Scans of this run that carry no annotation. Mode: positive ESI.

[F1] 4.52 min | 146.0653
x = { 144.0494, 126.9787, 119.0676, 118.0650, 117.0573, 108.9602, 103.0525, 92.0570, 91.0539, 90.0464, 89.0387, 86.0609, 65.0379 };
ab = { 2, 2, 6, 100, 37, 4, 2, 3, 61, 3, 6, 2, 4 };

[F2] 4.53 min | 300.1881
x = { 282.1729, 212.1294, 115.0947, 114.0916, 96.0808, 69.0698, 55.0545 };
ab = { 5, 3, 8, 100, 29, 4, 3 };

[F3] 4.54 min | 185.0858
x = { 183.0948, 167.0703, 159.9708, 154.9625, 136.9561, 131.9749, 125.0591, 125.0236, 118.9419, 113.9619, 111.0806, 108.9585, 90.9486, 55.9342 };
ab = { 23, 38, 23, 18, 27, 50, 33, 27, 20, 21, 19, 100, 23, 24 };

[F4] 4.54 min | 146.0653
x = { 122.0405, 119.0687, 118.9740, 118.0648, 117.0574, 113.0275, 108.9576, 105.0446, 92.0564, 91.0543, 90.0461, 89.0392, 79.0538, 65.0391 };
ab = { 2, 9, 2, 100, 27, 2, 5, 3, 3, 70, 12, 9, 2, 3 };

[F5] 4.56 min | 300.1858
x = { 282.1775, 212.1294, 115.0942, 114.0915, 96.0809, 69.0700, 55.0542 };
ab = { 4, 2, 7, 100, 23, 4, 4 };

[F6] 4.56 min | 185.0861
x = { 181.9501, 167.0707, 159.9674, 154.9640, 149.9854, 136.9531, 131.9738, 126.9698, 125.0593, 125.0231, 111.0446, 108.9605, 90.9469, 55.9342 };
ab = { 31, 100, 66, 56, 41, 49, 70, 41, 31, 82, 54, 90, 40, 55 };

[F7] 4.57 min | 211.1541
x = { 194.1167, 193.0748, 183.1491, 167.9953, 155.1541, 154.0736, 138.1278, 133.0822, 114.0923, 110.0604, 109.0787, 98.0602, 86.0965, 70.0657 };
ab = { 13, 14, 89, 12, 21, 44, 37, 11, 30, 11, 15, 76, 100, 98 };

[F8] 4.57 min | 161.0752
x = { 146.9622, 144.0444, 139.9828, 131.1188, 126.9688, 120.0561, 118.0650, 116.9663, 116.0484, 108.9581, 91.0534, 90.9479, 89.0385, 55.9346 };
ab = { 43, 62, 23, 63, 47, 95, 83, 47, 21, 100, 69, 51, 30, 80 };

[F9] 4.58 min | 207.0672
x = { 182.1463, 181.1407, 179.1152, 176.0932, 165.1032, 121.0848, 121.0644, 120.0809, 118.0654, 116.9660, 115.0542, 91.0538, 80.9441, 70.0648 };
ab = { 21, 11, 12, 14, 10, 16, 15, 100, 10, 18, 13, 18, 11, 21 };

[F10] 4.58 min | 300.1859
x = { 282.1696, 115.0949, 114.0910, 96.0806, 69.0698, 55.0541 };
ab = { 4, 6, 100, 23, 5, 5 };

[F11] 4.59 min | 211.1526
x = { 184.1528, 183.1487, 169.0743, 155.1548, 154.0733, 153.0665, 138.1277, 127.0866, 114.0912, 98.0601, 97.0644, 91.0557, 86.0958, 70.0649 };
ab = { 8, 47, 13, 12, 23, 13, 21, 10, 20, 52, 7, 11, 37, 100 };

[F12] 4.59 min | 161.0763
x = { 153.9553, 146.9605, 144.0436, 131.1187, 125.9613, 120.0558, 118.0649, 117.0593, 116.9656, 108.9583, 91.0536, 89.0372, 72.9370, 55.9345 };
ab = { 31, 29, 57, 38, 26, 100, 97, 18, 33, 71, 42, 38, 17, 51 };

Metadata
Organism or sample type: Salinispora arenicola
MS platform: QToF Bruker Impact 2
Preparation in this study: Solid A1 agar culture 14 days at 28 C, biomass extracted 2 h with ethyl acetate, evaporated; analysed by LC-HRMS/MS on a Bruker Impact II QToF.
Extract: ethyl acetate
Setting: solid culture
Strain: SH-78
Medium: A1 solid agar medium
Time: 14 days
Material: culture extract
Title: Salinispora Arenicola Culture Solide 14 jours Acetate
